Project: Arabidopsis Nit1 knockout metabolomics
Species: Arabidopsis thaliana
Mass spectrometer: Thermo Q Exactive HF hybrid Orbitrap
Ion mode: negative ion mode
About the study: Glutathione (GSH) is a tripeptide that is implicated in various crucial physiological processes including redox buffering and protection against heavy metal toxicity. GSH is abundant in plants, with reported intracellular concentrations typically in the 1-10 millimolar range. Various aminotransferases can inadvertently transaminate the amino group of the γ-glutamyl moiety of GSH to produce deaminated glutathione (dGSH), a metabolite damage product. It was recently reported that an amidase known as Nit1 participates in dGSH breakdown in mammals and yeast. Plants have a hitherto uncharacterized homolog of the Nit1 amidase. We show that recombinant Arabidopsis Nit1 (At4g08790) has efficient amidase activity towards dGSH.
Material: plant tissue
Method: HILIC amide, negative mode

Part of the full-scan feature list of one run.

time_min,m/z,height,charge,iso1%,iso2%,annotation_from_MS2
6.54,61.987,1.3e7,-,-,-,
6.54,285.062,4.3e6,1,13,-,
6.58,195.810,6.9e6,-,-,-,
6.58,492.104,5.3e7,1,20,12,(Methylsulfinyl)octyl glucosinolate; C16H31NO10S3 [M-H]-
6.59,223.024,3.6e6,1,10,1,
6.62,339.108,2.2e7,1,18,3,
6.62,505.136,1.4e7,1,26,6,
6.62,160.841,9.1e6,1,5,9,
6.62,142.998,5.3e6,1,6,-,C5H3O5-
6.62,208.985,4.3e6,1,8,33,
6.62,129.018,4.2e6,-,-,-,C5H5O4-
6.62,134.894,3.7e6,-,-,-,
6.65,226.996,9.3e7,1,7,34,
6.65,339.072,4.0e7,1,17,3,Sinapoyl malate; C15H16O9 [M-H]-
6.65,223.061,2.2e7,1,12,1,
6.65,162.838,9.0e6,1,3,30,
6.65,160.841,8.8e6,-,-,-,
6.65,99.007,6.6e6,-,-,-,
6.65,173.008,6.4e6,1,6,-,
6.65,187.037,4.6e6,1,6,34,
6.65,191.019,4.6e6,1,7,1,C6H7O7-
6.65,218.030,1.7e7,1,8,2,
6.65,100.003,7.6e6,1,4,-,
6.65,72.992,4.0e6,1,2,-,
6.67,197.807,9.1e6,1,3,47,
6.68,285.062,3.4e7,1,13,2,
6.68,571.131,4.2e6,1,24,5,
6.70,61.987,6.9e6,-,-,-,
6.72,141.066,4.1e6,1,7,-,
6.72,169.040,1.9e7,1,11,-,
6.72,128.034,4.9e6,-,-,-,
6.76,164.071,4.5e6,1,9,-,C9H11NO2 [M-H]-
6.88,212.920,1.0e7,1,3,15,
6.89,128.958,1.7e8,1,2,8,
6.89,296.882,2.9e7,1,5,20,
6.89,380.844,1.6e7,1,5,28,
6.89,464.805,7.6e6,1,7,36,
6.89,548.767,4.9e6,1,8,44,
7.07,61.987,4.3e6,-,-,-,
7.16,61.987,5.4e6,-,-,-,
7.23,61.987,7.9e6,-,-,-,
7.25,61.987,7.5e6,-,-,-,
7.27,61.987,9.1e6,-,-,-,
7.32,61.987,1.9e7,-,-,-,
7.35,61.987,1.7e7,-,-,-,
7.35,146.965,4.5e6,-,-,-,
7.41,61.987,2.1e7,-,-,-,
7.41,242.052,1.1e7,1,7,-,
7.41,215.032,8.7e6,1,7,33,
7.43,61.987,1.8e7,-,-,-,
7.45,179.055,8.6e6,1,7,1,
7.45,89.023,4.3e6,1,3,-,
7.45,61.987,2.2e7,-,-,-,
7.45,146.965,5.9e6,-,-,-,
7.49,61.987,1.7e7,-,-,-,
7.53,254.015,1.1e7,1,7,2,
7.53,450.057,7.5e6,1,16,12,(Methylsulfinyl)pentyl glucosinolate; C13H25NO10S3 [M-H]-
7.57,133.013,6.7e6,1,4,-,C4H5O5-
7.57,238.035,5.6e6,1,11,-,C10H8NO6-
7.57,145.013,5.2e6,1,7,-,C5H5O5-
7.57,122.024,4.4e6,1,8,-,
7.60,112.984,2.4e7,1,2,1,
7.60,89.023,8.7e6,1,3,-,
7.60,225.061,7.5e6,1,8,-,
7.60,179.055,2.1e7,1,7,1,
7.60,119.034,5.1e6,1,3,-,C4H7O4-
7.60,142.998,4.7e6,1,5,-,
7.60,113.023,3.8e6,1,5,-,
7.61,436.041,4.1e7,1,13,12,Glucoraphanin; C12H23NO10S3 [M-H]-
7.61,128.034,1.2e7,-,-,-,
7.61,163.060,1.1e7,1,5,-,C6H11O5-
7.61,149.045,9.5e6,1,5,-,
7.61,323.135,6.3e6,1,14,-,
7.61,105.018,5.7e6,-,-,-,
7.61,422.026,4.9e6,1,14,11,Glucoiberin; C11H21NO10S3 [M-H]-
7.63,175.024,3.3e8,1,6,1,
7.63,145.013,1.5e7,1,6,2,
7.63,238.036,1.2e7,1,10,1,C10H8NO6-
7.63,122.024,9.1e6,1,6,-,
7.63,172.097,7.9e6,1,8,-,
7.63,87.007,3.7e6,-,-,-,
7.64,129.018,1.1e7,1,6,-,C5H5O4-
7.64,71.012,7.8e6,-,-,-,
7.64,231.014,6.6e6,1,9,-,C8H7O8-
7.64,101.023,5.4e6,1,5,-,
7.65,173.008,2.1e7,1,6,9,
7.65,115.002,7.9e7,-,-,-,
7.65,105.018,4.4e6,1,5,-,
7.66,133.013,1.8e8,1,4,1,C4H5O5-
7.66,129.018,1.0e7,-,-,-,C5H5O4-
7.66,309.046,8.0e6,1,13,4,
7.66,89.023,4.3e6,-,-,-,
7.67,134.016,8.4e6,1,2,-,
7.67,61.987,1.2e7,-,-,-,
7.70,130.991,1.8e7,-,-,-,
7.70,61.987,1.4e7,-,-,-,
7.70,272.062,1.1e7,1,8,2,
7.71,61.987,1.4e7,-,-,-,
7.76,202.035,4.6e6,1,8,1,C7H8NO6-
7.79,61.987,4.4e6,-,-,-,
